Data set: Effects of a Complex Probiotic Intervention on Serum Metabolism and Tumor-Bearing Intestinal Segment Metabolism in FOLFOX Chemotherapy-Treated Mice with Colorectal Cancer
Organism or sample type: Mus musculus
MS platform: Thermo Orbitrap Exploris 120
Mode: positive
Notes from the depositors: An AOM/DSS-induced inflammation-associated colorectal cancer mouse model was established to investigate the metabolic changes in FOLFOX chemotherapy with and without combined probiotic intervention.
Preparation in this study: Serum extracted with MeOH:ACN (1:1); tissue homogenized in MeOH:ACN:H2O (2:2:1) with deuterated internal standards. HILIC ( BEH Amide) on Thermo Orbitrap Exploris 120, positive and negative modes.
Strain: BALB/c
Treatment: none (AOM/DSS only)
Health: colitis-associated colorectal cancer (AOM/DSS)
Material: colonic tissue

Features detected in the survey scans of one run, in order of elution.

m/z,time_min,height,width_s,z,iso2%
222.097,2.29,7.8e5,8,-,-
409.306,2.29,6.0e5,3,-,-
186.076,2.29,4.9e5,8,-,-
168.025,2.29,3.9e5,27,-,-
170.129,2.29,3.8e5,6,-,-
100.076,2.29,3.6e5,17,-,-
417.274,2.29,3.6e5,4,-,-
449.207,2.29,3.6e5,3,-,-
328.223,2.30,2.8e6,6,1,-
260.053,2.30,2.6e6,6,1,7
336.203,2.30,1.1e6,3,-,-
70.065,2.30,8.7e5,19,-,-
398.192,2.30,7.8e5,3,-,-
445.183,2.30,7.0e5,3,-,-
112.087,2.30,6.4e5,3,-,-
421.244,2.30,4.3e5,3,-,-
280.102,2.30,3.2e5,7,-,-
182.027,2.31,3.3e6,3,1,-
280.154,2.31,2.2e6,3,-,-
196.097,2.31,1.0e6,3,-,-
139.098,2.31,8.0e5,5,-,-
574.314,2.31,5.8e5,3,-,-
277.191,2.31,5.7e5,4,-,-
176.082,2.31,4.4e5,10,-,-
332.243,2.32,2.9e6,3,1,-
570.283,2.32,2.8e6,3,1,-
334.179,2.32,1.7e6,3,-,-
170.081,2.32,5.8e5,4,-,-
159.055,2.32,4.9e5,8,-,-
304.087,2.32,4.8e5,6,-,-
572.299,2.32,4.4e5,5,-,-
320.065,2.32,3.6e5,5,-,-
592.265,2.32,3.4e5,4,-,-
253.118,2.33,3.6e6,3,1,-
546.282,2.33,2.5e6,3,1,-
268.152,2.33,2.3e6,4,1,-
185.092,2.33,1.1e6,5,-,-
162.112,2.33,8.2e5,3,-,-
375.322,2.33,5.1e5,3,-,-
465.170,2.33,4.8e5,3,-,-
608.392,2.33,3.7e5,3,-,-
568.264,2.33,3.2e5,3,-,-
215.138,2.33,3.1e5,5,-,-
345.029,2.33,3.0e5,7,-,-
311.119,2.35,2.2e6,3,-,-
89.034,2.35,2.2e6,3,-,-
330.275,2.35,1.5e6,3,1,-
327.093,2.35,1.3e6,3,-,-
289.137,2.35,1.3e6,3,-,-
603.293,2.35,1.2e6,3,-,-
187.096,2.35,1.2e6,5,-,-
284.126,2.35,9.7e5,4,-,-
85.028,2.35,9.1e5,5,-,-
373.281,2.35,7.5e5,5,-,-
85.030,2.35,6.4e5,4,-,-
420.274,2.35,5.6e5,3,-,-
562.255,2.35,4.2e5,3,-,-
227.070,2.35,4.2e5,9,-,-
155.118,2.35,4.0e5,22,-,-
582.376,2.35,3.9e5,3,-,-
602.344,2.35,3.8e5,3,-,-
485.198,2.35,3.1e5,3,-,-
238.093,2.36,3.1e6,3,1,-
621.303,2.36,3.1e6,3,1,-
638.330,2.36,3.0e6,3,1,-
308.197,2.36,2.0e6,3,-,-
361.274,2.36,1.9e6,3,1,-
580.361,2.36,1.8e6,3,1,-
643.286,2.36,1.5e6,3,1,-
623.319,2.36,1.4e6,3,1,-
522.283,2.36,1.2e6,3,1,-
260.075,2.36,1.2e6,4,-,-
401.287,2.36,1.2e6,3,-,-
276.049,2.36,1.1e6,3,-,-
224.113,2.36,1.1e6,3,-,-
326.146,2.36,1.1e6,4,-,-
640.345,2.36,1.0e6,3,1,-
659.259,2.36,9.3e5,3,-,-
346.180,2.36,8.6e5,3,-,-
402.285,2.36,7.9e5,4,1,-
364.186,2.36,7.5e5,5,1,-
184.073,2.36,6.6e5,7,-,-
210.076,2.36,6.4e5,13,-,-
645.302,2.36,6.2e5,3,-,-
400.270,2.36,6.1e5,3,-,-
363.290,2.36,5.4e5,3,-,-
578.345,2.36,4.9e5,3,-,-
404.301,2.36,4.6e5,5,-,-
605.307,2.36,3.2e5,3,-,-
146.117,2.37,3.7e6,4,1,-
318.228,2.37,8.1e5,3,-,-
330.228,2.37,6.5e5,3,-,-
292.129,2.37,6.2e5,3,-,-
387.297,2.37,5.3e5,3,-,-
554.346,2.37,5.2e5,3,-,-
262.119,2.37,5.1e5,3,-,-
264.108,2.37,5.0e5,16,-,-
339.289,2.37,4.5e5,4,-,-
319.165,2.37,3.4e5,3,-,-
227.139,2.38,2.5e6,4,1,-
261.144,2.38,1.4e6,3,-,-
552.330,2.38,1.2e6,3,-,-
495.297,2.38,1.2e6,4,1,-
160.097,2.38,1.1e6,4,-,-
419.290,2.38,8.3e5,2,-,-
288.191,2.38,5.5e5,3,-,-
199.144,2.38,5.3e5,20,-,-
175.086,2.38,4.7e5,7,-,-
247.111,2.38,4.4e5,4,-,-
496.267,2.38,4.1e5,3,-,-
540.330,2.38,3.8e5,4,-,-
266.139,2.39,2.1e6,3,-,-
346.212,2.39,1.8e6,3,-,-
302.150,2.39,7.7e5,3,-,-
161.071,2.39,6.7e5,9,-,-
151.086,2.39,4.6e5,14,-,-
166.072,2.39,4.4e5,7,-,-
164.074,2.39,4.3e5,3,-,-
176.128,2.39,4.0e5,11,-,-
192.113,2.39,3.7e5,6,-,-
597.303,2.39,3.7e5,3,-,-
172.063,2.39,3.2e5,5,-,-
548.296,2.40,3.9e6,3,1,-
130.097,2.40,2.0e6,7,-,-
564.270,2.40,2.0e6,3,1,-
102.091,2.40,1.3e6,9,-,-
187.108,2.40,5.9e5,4,-,-
586.253,2.40,4.5e5,3,-,-
356.183,2.40,4.0e5,5,-,-
373.244,2.40,3.9e5,3,-,-
112.087,2.40,3.8e5,7,-,-
256.129,2.40,3.4e5,30,-,-
178.071,2.40,3.3e5,30,-,-
170.129,2.40,3.2e5,7,-,-
302.219,2.41,2.4e6,5,1,-
223.094,2.41,2.1e6,6,1,-
259.101,2.41,1.3e6,3,-,-
275.075,2.41,1.0e6,3,-,-
128.082,2.41,9.7e5,22,-,-
274.165,2.41,8.5e5,3,-,-
508.303,2.41,5.2e5,3,-,-
520.244,2.41,5.1e5,3,-,-
220.100,2.41,4.8e5,3,-,-
387.272,2.41,4.6e5,3,-,-
589.307,2.41,3.9e5,3,-,-
130.050,2.41,3.8e5,5,-,-
156.113,2.41,3.8e5,5,-,-
290.171,2.41,3.4e5,3,-,-
146.154,2.42,1.1e6,4,-,-
512.299,2.42,5.9e5,3,-,-
130.122,2.42,5.4e5,9,-,-
94.065,2.42,4.4e5,4,-,-
90.055,2.42,4.3e5,8,-,-
320.160,2.42,3.2e5,5,-,-
224.089,2.42,3.2e5,5,-,-
104.107,2.44,3.1e6,7,-,-
217.097,2.44,3.1e6,3,1,-
256.140,2.44,7.5e5,6,-,-
206.117,2.44,4.9e5,3,-,-
225.085,2.44,4.0e5,4,-,-
170.081,2.45,3.6e6,4,1,-
601.335,2.45,2.9e6,3,1,-
133.072,2.45,2.1e6,3,-,-
145.072,2.45,1.9e6,3,-,-
498.283,2.45,1.9e6,3,1,-
90.091,2.45,1.5e6,5,-,-
228.083,2.45,1.0e6,3,-,-
185.128,2.45,8.9e5,8,-,-
118.122,2.45,8.0e5,4,-,-
493.281,2.45,7.7e5,5,1,-
639.291,2.45,7.6e5,3,-,-
128.095,2.45,5.3e5,7,-,-
188.128,2.45,5.2e5,4,-,-
116.045,2.45,4.3e5,4,-,-
425.276,2.45,4.1e5,6,-,-
110.071,2.45,3.8e5,7,-,-
302.196,2.46,3.7e6,3,1,-
766.414,2.46,2.5e6,3,-,-
316.259,2.46,2.0e6,4,1,-
359.265,2.46,1.9e6,3,1,-
188.176,2.46,1.9e6,31,-,-
623.317,2.46,1.6e6,3,-,-
494.311,2.46,1.5e6,3,-,-
152.070,2.46,9.5e5,6,-,-
256.097,2.46,8.8e5,3,-,-
581.308,2.46,8.5e5,5,-,-
134.032,2.46,7.5e5,9,-,-
599.319,2.46,6.7e5,3,-,-
281.161,2.46,6.2e5,3,-,-
595.349,2.46,5.3e5,2,-,-
399.260,2.46,5.3e5,7,-,-
418.259,2.46,5.3e5,4,-,-
545.272,2.46,4.8e5,3,-,-
314.181,2.46,4.1e5,3,-,-
351.214,2.46,4.0e5,3,-,-
111.016,2.46,3.4e5,9,-,-
372.213,2.46,3.1e5,11,-,-
158.165,2.47,2.9e6,8,1,-
103.054,2.47,2.1e6,3,-,-
369.112,2.47,1.6e6,3,-,-
283.129,2.47,1.6e6,3,1,-
496.326,2.47,1.6e6,3,-,-
149.060,2.47,1.6e6,3,-,-
146.129,2.47,1.2e6,3,-,-
248.077,2.47,1.1e6,4,-,-
167.083,2.47,9.9e5,3,-,-
72.081,2.47,9.8e5,8,-,-
199.001,2.47,9.2e5,19,-,-
373.281,2.47,9.1e5,3,-,-
131.049,2.47,8.6e5,3,-,-
175.002,2.47,7.9e5,8,-,-
186.112,2.47,7.8e5,7,-,-
159.113,2.47,6.6e5,7,-,-
150.006,2.47,6.6e5,5,-,-
210.050,2.47,6.6e5,3,-,-
332.182,2.47,6.3e5,3,-,-
264.054,2.47,6.0e5,3,-,-
159.028,2.47,5.1e5,12,-,-
190.086,2.47,4.7e5,5,-,-
395.290,2.47,4.7e5,3,-,-
413.156,2.47,4.2e5,3,-,-
353.230,2.47,4.0e5,3,-,-
289.103,2.47,4.0e5,3,-,-
429.270,2.47,3.9e5,9,-,-
345.213,2.47,3.8e5,3,-,-
112.062,2.47,3.8e5,7,-,-
118.065,2.47,3.8e5,3,-,-
114.091,2.47,3.7e5,9,-,-
226.024,2.47,3.4e5,3,-,-
649.323,2.47,3.2e5,5,-,-
386.203,2.47,3.1e5,3,-,-
560.308,2.47,3.1e5,7,-,-
146.165,2.48,1.1e6,8,-,-
410.190,2.48,1.1e6,3,-,-
85.076,2.48,9.3e5,8,-,-
144.113,2.48,7.7e5,9,-,-
302.064,2.48,7.6e5,6,-,-
167.084,2.48,7.6e5,3,-,-
225.123,2.48,7.3e5,9,-,-
395.142,2.48,6.4e5,3,-,-
438.238,2.48,6.0e5,3,-,-
282.027,2.48,5.1e5,3,-,-
300.191,2.48,4.6e5,8,-,-
220.108,2.48,4.5e5,22,-,-
172.097,2.48,3.6e5,6,-,-
258.054,2.48,3.3e5,10,-,-
371.124,2.48,3.0e5,3,-,-
158.117,2.49,3.5e6,3,-,-
274.212,2.49,3.1e6,5,1,-
589.172,2.49,2.9e6,4,1,-
555.293,2.49,2.8e6,3,1,-
573.303,2.49,2.3e6,3,-,-
605.146,2.49,1.9e6,3,1,-
215.139,2.49,1.8e6,4,-,-
192.102,2.49,9.1e5,3,-,-
153.054,2.49,8.2e5,5,-,-
320.175,2.49,7.5e5,3,-,-
153.041,2.49,6.9e5,4,-,-
314.207,2.50,1.8e6,4,-,-
595.285,2.50,1.6e6,3,-,-
335.128,2.50,9.5e5,3,-,-
359.229,2.50,9.4e5,5,-,-
734.569,2.50,6.1e5,7,-,-
360.177,2.50,4.5e5,3,-,-
266.088,2.50,4.1e5,11,-,-
376.154,2.50,4.0e5,5,-,-
360.191,2.50,3.6e5,4,-,-
379.171,2.50,3.4e5,4,-,-
127.094,2.50,3.4e5,7,-,-
420.090,2.50,3.0e5,7,-,-
89.035,2.51,3.8e6,4,-,-
254.136,2.51,3.4e6,3,-,-
85.028,2.51,3.2e6,3,-,-
85.029,2.51,2.3e6,3,-,-
255.119,2.51,1.8e6,5,-,-
342.169,2.51,1.6e6,4,-,-
133.099,2.51,1.3e6,3,-,-
71.049,2.51,1.3e6,3,-,-
345.187,2.51,1.2e6,4,-,-
332.101,2.51,1.1e6,3,-,-
316.127,2.51,9.7e5,3,-,-
416.261,2.51,9.0e5,3,-,-
71.050,2.51,8.2e5,3,-,-
450.245,2.51,7.7e5,3,-,-
100.113,2.51,6.2e5,3,-,-
102.093,2.51,6.2e5,3,-,-
236.124,2.51,5.3e5,5,-,-
271.097,2.51,5.3e5,4,-,-
230.070,2.51,5.1e5,5,-,-
144.081,2.51,5.0e5,7,-,-
319.116,2.51,5.0e5,3,-,-
176.066,2.51,4.7e5,4,-,-
304.044,2.51,4.1e5,7,-,-
423.161,2.51,3.7e5,5,-,-
402.233,2.51,3.7e5,3,-,-
810.599,2.51,3.4e5,5,-,-
223.108,2.52,3.5e6,3,-,-
264.126,2.52,2.8e6,3,-,-
270.110,2.52,1.5e6,3,-,-
159.092,2.52,1.4e6,3,-,-
170.060,2.52,1.4e6,3,-,-
146.060,2.52,1.3e6,3,-,-
326.193,2.52,9.5e5,3,-,-
198.974,2.52,9.3e5,4,-,-
173.128,2.52,9.0e5,4,-,-
214.093,2.52,8.4e5,5,-,-
446.203,2.52,8.1e5,3,-,-
444.317,2.52,7.9e5,4,-,-
308.127,2.52,6.9e5,3,-,-
391.201,2.52,5.9e5,3,-,-
237.160,2.52,5.8e5,3,-,-
286.089,2.52,4.5e5,7,-,-
349.101,2.52,4.3e5,3,-,-
191.081,2.52,4.3e5,10,-,-
195.063,2.52,3.3e5,3,-,-
731.606,2.52,3.2e5,5,-,-
290.196,2.53,3.1e6,3,-,-
430.265,2.53,2.2e6,4,-,-
175.119,2.53,1.9e6,7,-,-
207.079,2.53,1.8e6,3,-,-
221.095,2.53,1.5e6,3,-,-
182.081,2.53,1.5e6,3,-,-
320.127,2.53,1.2e6,3,-,-
209.092,2.53,1.2e6,4,-,-
202.107,2.53,9.5e5,3,-,-
74.071,2.53,9.1e5,3,-,-
142.134,2.53,7.6e5,5,-,-
315.070,2.53,6.5e5,3,-,-
248.043,2.53,6.2e5,5,-,-
330.202,2.53,5.1e5,5,-,-
350.171,2.53,4.9e5,4,-,-
252.101,2.53,3.7e5,5,-,-
373.256,2.53,3.4e5,3,-,-
201.124,2.53,3.2e5,3,-,-
302.111,2.55,1.2e6,3,-,-
318.085,2.55,1.0e6,3,-,-
256.117,2.55,8.3e5,3,-,-
651.338,2.55,5.9e5,3,-,-
247.176,2.56,2.7e6,3,-,-
191.150,2.56,2.3e6,3,-,-
315.092,2.56,4.5e5,2,-,-
144.102,2.57,2.9e6,3,-,-
200.077,2.57,2.4e6,3,-,-
120.090,2.57,2.4e6,3,-,-
216.054,2.57,2.2e6,3,-,-
352.244,2.57,2.0e6,2,-,-
130.086,2.57,1.4e6,3,-,-
118.094,2.57,1.2e6,3,-,-
158.040,2.57,1.2e6,3,-,-
266.204,2.57,9.8e5,2,-,-
157.045,2.57,8.1e5,3,-,-
288.203,2.57,4.8e5,3,-,-
118.092,2.58,2.6e6,3,-,-
241.103,2.58,4.7e5,3,-,-
247.202,2.59,1.4e6,4,-,-
222.183,2.59,1.3e6,3,-,-
365.207,2.60,3.3e6,3,1,-
230.139,2.61,6.6e5,4,-,-
148.133,2.61,4.5e5,4,-,-
104.598,2.61,3.2e5,5,-,-
361.169,2.62,6.5e5,2,-,-
342.170,2.62,6.2e5,4,-,-
296.218,2.62,5.2e5,3,-,-
162.076,2.62,4.0e5,3,-,-
258.093,2.62,3.1e5,5,-,-
270.202,2.63,3.8e6,5,1,-
243.183,2.63,1.0e6,5,-,-
394.115,2.63,9.6e5,3,-,-
214.093,2.63,6.4e5,5,-,-
416.261,2.63,5.0e5,3,-,-
378.137,2.63,4.7e5,3,-,-
307.122,2.63,3.6e5,7,-,-
283.129,2.65,5.2e5,3,-,-
397.271,2.65,4.5e5,5,-,-
236.074,2.66,5.5e5,6,-,-
665.305,2.66,3.7e5,4,-,-
328.152,2.67,1.5e6,3,1,-
104.118,2.67,9.6e5,3,-,-
294.145,2.67,7.6e5,3,-,-
237.090,2.67,6.6e5,4,-,-
329.129,2.67,4.1e5,5,-,-
260.197,2.68,1.7e6,5,1,-
148.114,2.68,9.9e5,11,-,-
506.278,2.68,6.4e5,3,1,-
168.025,2.68,5.1e5,9,-,-
399.272,2.68,4.2e5,7,-,-
199.101,2.68,3.8e5,8,-,-
70.065,2.68,3.7e5,5,-,-
408.311,2.68,3.4e5,3,-,-
247.111,2.69,1.8e6,4,-,-
179.005,2.69,1.4e6,3,-,-
320.181,2.69,3.7e5,6,-,-
279.134,2.70,1.6e6,3,-,-
253.118,2.70,1.3e6,3,-,-
663.291,2.70,5.8e5,3,-,-
158.067,2.70,3.6e5,5,-,-
191.081,2.70,3.3e5,8,-,-
76.076,2.70,3.3e5,3,-,-
89.035,2.71,1.5e6,7,-,-
229.032,2.71,8.2e5,4,-,-
